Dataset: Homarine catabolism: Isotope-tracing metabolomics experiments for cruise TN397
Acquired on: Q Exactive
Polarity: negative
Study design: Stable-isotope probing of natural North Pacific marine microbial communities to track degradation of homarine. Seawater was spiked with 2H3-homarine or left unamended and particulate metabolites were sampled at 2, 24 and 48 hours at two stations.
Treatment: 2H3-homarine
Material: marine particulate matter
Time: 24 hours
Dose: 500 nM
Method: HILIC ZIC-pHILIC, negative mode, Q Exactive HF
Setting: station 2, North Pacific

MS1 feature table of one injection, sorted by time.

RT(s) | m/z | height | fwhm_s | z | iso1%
81 | 267.1968 | 1.0e5 | 10 | - | -
81 | 313.1815 | 9.6e4 | 12 | - | -
81 | 61.0044 | 8.6e4 | 17 | - | -
81 | 197.1544 | 8.2e4 | 6 | - | -
81 | 353.0106 | 6.0e4 | 6 | - | -
81 | 241.1446 | 5.9e4 | 10 | - | -
82 | 221.1546 | 1.4e5 | 10 | - | -
82 | 237.0357 | 1.1e5 | 6 | - | -
82 | 273.0031 | 1.1e5 | 5 | - | -
82 | 335.2234 | 1.0e5 | 11 | - | -
82 | 215.1651 | 7.5e4 | 7 | - | -
82 | 295.2281 | 6.5e4 | 5 | - | -
82 | 228.0698 | 6.0e4 | 15 | - | -
82 | 265.1815 | 5.1e4 | 4 | - | -
83 | 61.1153 | 3.0e5 | 17 | - | -
84 | 333.2075 | 3.0e5 | 12 | - | -
84 | 323.2231 | 2.4e5 | 15 | - | -
84 | 185.1542 | 1.7e5 | 9 | - | -
84 | 353.2339 | 1.3e5 | 14 | - | -
84 | 195.1386 | 8.1e4 | 4 | - | -
84 | 99.0553 | 7.4e4 | 23 | - | -
84 | 283.1916 | 5.8e4 | 5 | - | -
85 | 331.1917 | 9.5e4 | 20 | - | -
85 | 205.1230 | 5.7e4 | 6 | - | -
85 | 176.0824 | 5.7e4 | 42 | - | -
85 | 227.1050 | 5.4e4 | 9 | - | -
85 | 277.1446 | 4.5e4 | 12 | - | -
86 | 162.9817 | 3.8e5 | 5 | - | -
86 | 263.1656 | 1.8e5 | 9 | - | -
86 | 118.9915 | 1.6e5 | 5 | - | -
86 | 307.1920 | 1.6e5 | 14 | - | -
86 | 243.1967 | 1.6e5 | 5 | - | -
86 | 61.0271 | 1.6e5 | 9 | - | -
86 | 305.1763 | 1.5e5 | 10 | - | -
86 | 334.2112 | 1.2e5 | 8 | - | -
86 | 169.1227 | 1.1e5 | 9 | - | -
86 | 309.2076 | 1.1e5 | 10 | - | -
86 | 135.9701 | 8.6e4 | 51 | - | -
86 | 203.0133 | 7.3e4 | 5 | - | -
86 | 249.1499 | 6.3e4 | 5 | - | -
86 | 179.0708 | 5.8e4 | 5 | - | -
86 | 238.1277 | 5.3e4 | 9 | - | -
87 | 186.0780 | 3.9e5 | 34 | - | -
87 | 377.2337 | 3.8e5 | 9 | 1 | 23
87 | 107.0370 | 2.1e5 | 11 | - | -
87 | 225.0892 | 1.5e5 | 26 | - | -
87 | 117.0197 | 1.4e5 | 7 | - | -
87 | 164.0823 | 1.3e5 | 8 | - | -
87 | 115.0291 | 1.2e5 | 13 | - | -
87 | 191.0934 | 1.2e5 | 37 | - | -
87 | 164.0460 | 1.0e5 | 7 | - | -
87 | 187.1335 | 9.9e4 | 5 | - | -
87 | 201.0889 | 9.4e4 | 10 | - | -
87 | 134.0589 | 9.2e4 | 32 | - | -
87 | 213.1495 | 7.9e4 | 8 | - | -
87 | 121.0591 | 7.8e4 | 20 | - | -
87 | 150.0300 | 7.7e4 | 8 | - | -
87 | 106.0971 | 7.4e4 | 6 | - | -
87 | 243.0999 | 7.3e4 | 9 | - | -
87 | 187.0732 | 7.2e4 | 10 | - | -
87 | 159.0305 | 7.1e4 | 5 | - | -
87 | 211.1335 | 7.1e4 | 7 | - | -
87 | 105.9821 | 7.0e4 | 6 | - | -
87 | 249.1786 | 6.5e4 | 8 | - | -
87 | 180.0775 | 6.5e4 | 6 | - | -
87 | 315.1968 | 6.1e4 | 10 | - | -
87 | 93.0003 | 5.0e4 | 15 | - | -
87 | 148.0702 | 4.9e4 | 7 | - | -
88 | 172.0622 | 3.2e5 | 12 | - | -
88 | 116.9275 | 2.7e5 | 76 | - | -
88 | 156.0560 | 1.1e5 | 13 | - | -
88 | 210.0783 | 1.0e5 | 14 | - | -
88 | 169.0513 | 9.1e4 | 28 | - | -
88 | 196.0625 | 9.0e4 | 27 | - | -
88 | 172.0703 | 6.2e4 | 9 | - | -
88 | 151.0505 | 5.3e4 | 19 | - | -
88 | 103.0291 | 5.1e4 | 11 | - | -
88 | 123.9034 | 4.2e4 | 9 | - | -
88 | 329.1760 | 4.1e4 | 5 | - | -
89 | 167.1071 | 1.7e5 | 7 | - | -
89 | 173.1177 | 1.5e5 | 7 | - | -
89 | 313.1449 | 1.2e5 | 8 | - | -
89 | 288.9977 | 9.3e4 | 6 | - | -
89 | 349.2026 | 8.4e4 | 14 | - | -
90 | 221.0819 | 1.2e5 | 7 | - | -
90 | 199.1337 | 1.1e5 | 10 | - | -
90 | 165.0914 | 8.7e4 | 8 | - | -
91 | 90.0087 | 4.4e5 | 13 | - | -
92 | 177.0915 | 1.3e5 | 6 | - | -
92 | 319.1401 | 3.5e5 | 8 | 1 | 16
92 | 351.2181 | 2.2e5 | 12 | - | -
92 | 141.0007 | 1.4e5 | 19 | - | -
92 | 226.9750 | 4.5e4 | 13 | - | -
93 | 225.0074 | 1.7e5 | 6 | - | -
93 | 277.1560 | 1.6e5 | 9 | - | -
93 | 208.9898 | 1.2e5 | 5 | - | -
93 | 159.1020 | 1.1e5 | 5 | - | -
93 | 228.0697 | 9.0e4 | 16 | - | -
93 | 347.1867 | 5.9e4 | 7 | - | -
93 | 212.8760 | 5.3e4 | 12 | - | -
93 | 227.0926 | 4.3e4 | 8 | - | -
94 | 173.0226 | 1.0e5 | 6 | - | -
95 | 179.0344 | 1.5e5 | 6 | - | -
95 | 211.9117 | 1.2e5 | 19 | - | -
95 | 375.1664 | 1.1e5 | 7 | - | -
95 | 183.1021 | 1.1e5 | 7 | - | -
95 | 311.1867 | 1.1e5 | 18 | - | -
95 | 212.2358 | 8.8e4 | 21 | - | -
95 | 163.0757 | 8.8e4 | 8 | - | -
95 | 283.6375 | 5.4e4 | 15 | - | -
96 | 243.1716 | 3.4e5 | 8 | - | -
96 | 235.1213 | 9.6e4 | 24 | - | -
96 | 212.1335 | 6.3e4 | 8 | - | -
96 | 283.6301 | 6.2e4 | 10 | - | -
96 | 112.0142 | 6.1e4 | 27 | - | -
96 | 123.9507 | 4.5e4 | 8 | - | -
97 | 84.0192 | 2.9e5 | 5 | - | -
97 | 94.0035 | 1.6e5 | 5 | - | -
97 | 140.0457 | 1.6e5 | 9 | - | -
97 | 141.0912 | 1.2e5 | 10 | - | -
97 | 165.0405 | 6.0e4 | 12 | - | -
98 | 165.0186 | 1.1e5 | 7 | - | -
98 | 185.1178 | 7.9e4 | 13 | - | -
98 | 96.0193 | 5.7e4 | 42 | - | -
99 | 201.1493 | 2.8e5 | 6 | - | -
99 | 214.9686 | 2.2e5 | 7 | - | -
99 | 159.0067 | 1.4e5 | 7 | - | -
99 | 216.9653 | 8.4e4 | 5 | - | -
99 | 82.9598 | 7.6e4 | 20 | - | -
100 | 197.0815 | 2.6e5 | 10 | - | -
100 | 248.7664 | 7.2e4 | 11 | - | -
100 | 95.9750 | 4.4e4 | 6 | - | -
101 | 61.0175 | 4.5e5 | 7 | - | -
101 | 242.1763 | 2.6e5 | 7 | - | -
101 | 323.1866 | 9.1e4 | 10 | - | -
101 | 151.0393 | 8.0e4 | 43 | - | -
101 | 209.1182 | 6.6e4 | 6 | - | -
102 | 263.1403 | 1.1e5 | 9 | - | -
103 | 173.1178 | 8.9e4 | 6 | - | -
103 | 239.1130 | 4.3e4 | 7 | - | -
103 | 145.0862 | 1.4e5 | 5 | - | -
103 | 261.1282 | 1.2e5 | 10 | - | -
103 | 178.0616 | 6.5e4 | 16 | - | -
103 | 83.0433 | 4.7e4 | 6 | - | -
104 | 207.0118 | 4.1e5 | 6 | - | -
104 | 171.1020 | 3.5e5 | 15 | - | -
104 | 229.1558 | 3.0e5 | 10 | - | -
104 | 147.0837 | 6.4e4 | 8 | - | -
105 | 213.0890 | 1.1e5 | 6 | - | -
105 | 61.0271 | 1.1e5 | 16 | - | -
105 | 330.2039 | 6.8e4 | 15 | - | -
105 | 91.0389 | 6.6e4 | 70 | - | -
105 | 175.0978 | 4.7e4 | 7 | - | -
106 | 147.0668 | 4.8e5 | 31 | - | -
106 | 162.0666 | 3.5e5 | 7 | - | -
106 | 89.0134 | 3.4e5 | 5 | - | -
106 | 173.0826 | 3.1e5 | 12 | - | -
106 | 146.0715 | 2.6e5 | 16 | - | -
106 | 84.0080 | 2.3e5 | 116 | - | -
106 | 112.9845 | 1.6e5 | 5 | - | -
106 | 117.0197 | 1.5e5 | 5 | - | -
106 | 94.0400 | 1.4e5 | 15 | - | -
106 | 115.0291 | 1.4e5 | 9 | - | -
106 | 119.0354 | 1.1e5 | 19 | - | -
106 | 196.0626 | 1.1e5 | 5 | - | -
106 | 164.0459 | 1.0e5 | 18 | - | -
106 | 84.0443 | 9.9e4 | 10 | - | -
106 | 211.0735 | 9.8e4 | 32 | - | -
106 | 155.0354 | 9.5e4 | 5 | - | -
106 | 146.0463 | 9.1e4 | 5 | - | -
106 | 166.0617 | 9.0e4 | 5 | - | -
106 | 199.0734 | 8.3e4 | 7 | - | -
106 | 230.1047 | 8.3e4 | 5 | - | -
106 | 187.0733 | 8.1e4 | 16 | - | -
106 | 300.1930 | 8.1e4 | 14 | - | -
106 | 147.0304 | 7.1e4 | 22 | - | -
106 | 193.0728 | 6.9e4 | 21 | - | -
106 | 187.0979 | 6.3e4 | 6 | - | -
106 | 131.0435 | 5.7e4 | 15 | - | -
106 | 137.0540 | 4.9e4 | 9 | - | -
107 | 129.0548 | 3.3e5 | 11 | - | -
107 | 300.1820 | 1.7e5 | 7 | - | -
107 | 227.0925 | 1.2e5 | 8 | - | -
107 | 228.1607 | 6.8e4 | 7 | - | -
107 | 116.9335 | 5.4e4 | 22 | - | -
107 | 361.1149 | 5.2e4 | 11 | - | -
107 | 152.0345 | 4.5e4 | 11 | - | -
108 | 160.0836 | 6.1e4 | 7 | - | -
110 | 61.0269 | 9.6e4 | 13 | - | -
110 | 187.1335 | 7.6e4 | 10 | - | -
110 | 125.0598 | 5.8e4 | 6 | - | -
111 | 255.0876 | 3.7e5 | 8 | - | -
111 | 224.9849 | 1.9e5 | 7 | - | -
111 | 199.0067 | 1.2e5 | 5 | - | -
111 | 165.0914 | 6.9e4 | 5 | - | -
111 | 93.0003 | 5.8e4 | 26 | - | -
111 | 146.0239 | 4.2e4 | 7 | - | -
112 | 93.0196 | 1.3e5 | 6 | - | -
112 | 85.0396 | 1.1e5 | 8 | - | -
112 | 110.0713 | 8.2e4 | 24 | - | -
